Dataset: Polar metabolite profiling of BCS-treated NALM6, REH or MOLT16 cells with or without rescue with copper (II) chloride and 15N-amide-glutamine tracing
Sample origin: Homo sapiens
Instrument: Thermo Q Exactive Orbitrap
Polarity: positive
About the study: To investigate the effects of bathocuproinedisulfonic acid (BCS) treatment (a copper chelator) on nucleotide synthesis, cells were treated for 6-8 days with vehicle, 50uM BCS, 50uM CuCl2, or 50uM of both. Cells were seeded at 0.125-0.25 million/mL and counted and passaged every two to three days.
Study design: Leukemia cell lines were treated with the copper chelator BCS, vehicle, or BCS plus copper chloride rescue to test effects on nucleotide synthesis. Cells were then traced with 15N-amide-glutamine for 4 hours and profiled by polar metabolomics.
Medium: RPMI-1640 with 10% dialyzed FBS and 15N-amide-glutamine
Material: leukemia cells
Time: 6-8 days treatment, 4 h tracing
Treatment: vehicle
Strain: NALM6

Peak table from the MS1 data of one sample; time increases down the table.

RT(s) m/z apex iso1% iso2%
1177 776.761 8.2e4 - -
1177 780.707 7.9e4 - -
1177 613.776 6.0e4 - -
1178 334.873 4.9e5 - -
1178 502.813 4.1e5 - -
1178 568.782 3.6e5 - -
1178 440.837 3.0e5 - -
1178 418.855 3.0e5 - -
1178 670.801 2.2e5 - -
1178 502.838 2.0e5 - -
1178 524.820 1.8e5 - -
1178 648.818 1.8e5 - -
1178 546.804 1.5e5 - -
1178 564.837 1.5e5 - -
1178 144.921 1.4e5 - -
1178 542.858 1.3e5 - -
1178 330.875 8.8e4 - -
1180 584.757 2.5e5 - -
1180 312.891 2.4e5 - -
1180 224.912 2.3e5 - -
1180 480.856 1.9e5 - -
1180 686.771 1.6e5 - -
1180 268.901 1.5e5 - -
1180 123.040 1.4e5 - -
1180 562.774 1.3e5 - -
1180 690.716 1.3e5 - -
1180 646.756 1.2e5 - -
1180 602.794 1.2e5 - -
1180 296.130 1.1e5 - -
1180 708.754 1.0e5 - -
1180 770.752 1.0e5 - -
1180 668.740 1.0e5 - -
1180 748.768 9.4e4 - -
1180 144.933 8.6e4 - -
1180 436.839 7.4e4 - -
1180 916.736 6.5e4 - -
1181 478.793 4.7e5 - -
1181 518.786 2.4e5 - -
1181 228.909 1.7e5 - -
1181 456.811 1.7e5 - -
1181 186.918 1.5e5 - -
1181 540.795 1.4e5 - -
1181 624.773 1.3e5 - -
1181 518.812 1.2e5 - -
1181 580.812 1.1e5 - -
1181 664.792 1.1e5 - -
1181 624.747 9.7e4 - -
1181 480.791 9.6e4 - -
1181 786.726 9.6e4 - -
1181 684.709 9.3e4 - -
1181 190.050 8.6e4 - -
1181 746.713 8.1e4 - -
1181 724.730 7.5e4 - -
1181 764.744 7.1e4 - -
1181 706.692 6.9e4 - -
1181 160.892 6.3e4 - -
1183 494.768 4.1e5 - -
1183 350.846 3.4e5 - -
1183 308.855 2.8e5 - -
1183 434.829 2.1e5 - -
1183 600.731 1.9e5 - -
1183 534.761 1.8e5 - -
1183 496.830 1.7e5 - -
1183 472.785 1.5e5 - -
1183 558.828 1.4e5 - -
1183 374.826 1.4e5 - -
1183 662.731 1.1e5 - -
1183 596.786 1.1e5 - -
1183 578.749 1.0e5 - -
1183 702.746 1.0e5 - -
1183 618.764 9.8e4 - -
1183 680.762 9.3e4 - -
1183 556.766 8.7e4 - -
1183 678.702 8.5e4 - -
1183 640.747 8.1e4 - -
1183 414.819 7.7e4 - -
1183 640.721 7.5e4 - -
1183 700.685 7.2e4 - -
1183 177.128 6.2e4 - -
1184 428.794 4.8e5 - -
1184 143.040 2.4e5 - -
1184 390.800 1.7e5 - -
1184 144.923 1.5e5 - -
1184 160.894 1.5e5 - -
1184 512.804 1.4e5 - -
1184 111.092 1.3e5 - -
1184 616.702 1.3e5 - -
1184 534.787 1.3e5 - -
1184 550.736 1.2e5 - -
1184 718.720 1.1e5 - -
1184 430.793 1.0e5 - -
1184 412.846 1.0e5 - -
1184 656.722 9.6e4 - -
1184 594.724 8.9e4 - -
1184 496.766 8.9e4 - -
1184 802.702 8.2e4 - -
1184 240.886 7.0e4 - -
1184 756.673 6.7e4 - -
1184 284.875 6.4e4 - -
1186 510.742 3.9e5 - -
1186 202.892 2.4e5 - -
1186 450.803 1.9e5 - -
1186 328.864 1.7e5 - -
1186 488.760 1.6e5 - -
1186 612.756 1.5e5 - -
1186 574.803 1.4e5 - -
1186 428.820 1.3e5 - -
1186 632.677 1.2e5 - -
1186 634.739 1.2e5 - -
1186 696.738 1.1e5 - -
1186 164.067 1.0e5 - -
1186 196.938 9.7e4 - -
1186 672.697 9.7e4 - -
1186 156.946 9.5e4 - -
1186 694.676 8.7e4 - -
1186 572.740 8.6e4 - -
1186 610.694 7.8e4 - -
1186 512.740 7.4e4 - -
1186 796.692 7.0e4 - -
1186 307.266 6.2e4 - -
1187 444.769 3.7e5 - -
1187 366.820 3.4e5 - -
1187 526.716 3.0e5 - -
1187 324.828 2.9e5 - -
1187 244.883 1.5e5 - -
1187 650.714 1.4e5 - -
1187 734.696 1.2e5 - -
1187 446.767 1.1e5 - -
1187 550.761 1.1e5 - -
1187 566.706 1.1e5 - -
1187 834.651 1.0e5 - -
1187 368.818 7.9e4 - -
1187 138.091 7.5e4 - -
1187 468.775 6.5e4 - -
1187 710.650 6.4e4 - -
1187 178.123 6.1e4 - -
1189 404.776 6.0e5 - -
1189 80.954 2.5e5 - -
1189 504.734 2.2e5 - -
1189 528.779 2.0e5 - -
1189 406.774 1.7e5 - -
1189 590.778 1.6e5 - -
1189 566.732 1.3e5 - -
1189 712.713 1.2e5 - -
1189 750.666 1.1e5 - -
1189 528.715 1.1e5 - -
1189 429.238 1.0e5 - -
1189 648.651 8.4e4 - -
1189 280.135 8.4e4 - -
1189 582.680 7.8e4 - -
1189 688.666 7.6e4 - -
1189 588.715 7.5e4 - -
1189 506.732 7.2e4 - -
1190 171.113 1.9e5 - -
1190 466.777 1.9e5 - -
1190 164.898 1.7e5 - -
1190 728.687 1.7e5 - -
1190 160.907 1.4e5 - -
1190 666.689 1.4e5 40 44
1190 462.742 1.1e5 - -
1190 604.690 1.0e5 - -
1190 242.175 7.5e4 - -
1190 568.730 7.3e4 - -
1190 812.668 6.1e4 - -
1190 788.622 6.0e4 - -
1192 460.744 2.7e5 - -
1192 544.754 2.3e5 - -
1192 542.691 2.1e5 - -
1192 344.838 2.0e5 - -
1192 628.731 1.8e5 - -
1192 384.792 1.4e5 - -
1192 850.621 7.8e4 - -
1192 446.793 7.5e4 - -
1192 664.625 6.7e4 - -
1192 626.668 6.2e4 - -
1192 286.834 6.1e4 - -
1193 382.794 4.5e5 - -
1193 218.866 3.7e5 - -
1193 444.795 2.2e5 - -
1193 124.087 1.9e5 - -
1193 160.895 1.8e5 - -
1193 160.896 1.7e5 - -
1193 766.640 1.6e5 - -
1193 239.139 9.5e4 - -
1193 484.749 9.3e4 - -
1193 704.641 9.1e4 - -
1193 746.661 9.0e4 - -
1193 664.683 8.0e4 - -
1193 238.891 7.5e4 - -
1193 322.856 7.4e4 - -
1193 655.697 7.4e4 64 -
1193 730.686 7.3e4 - -
1193 680.595 6.5e4 - -
1193 630.729 6.2e4 - -
1195 260.857 4.4e5 - -
1195 360.812 2.8e5 - -
1195 644.706 2.3e5 - -
1195 482.751 2.1e5 - -
1195 476.717 2.1e5 - -
1195 606.752 2.1e5 - -
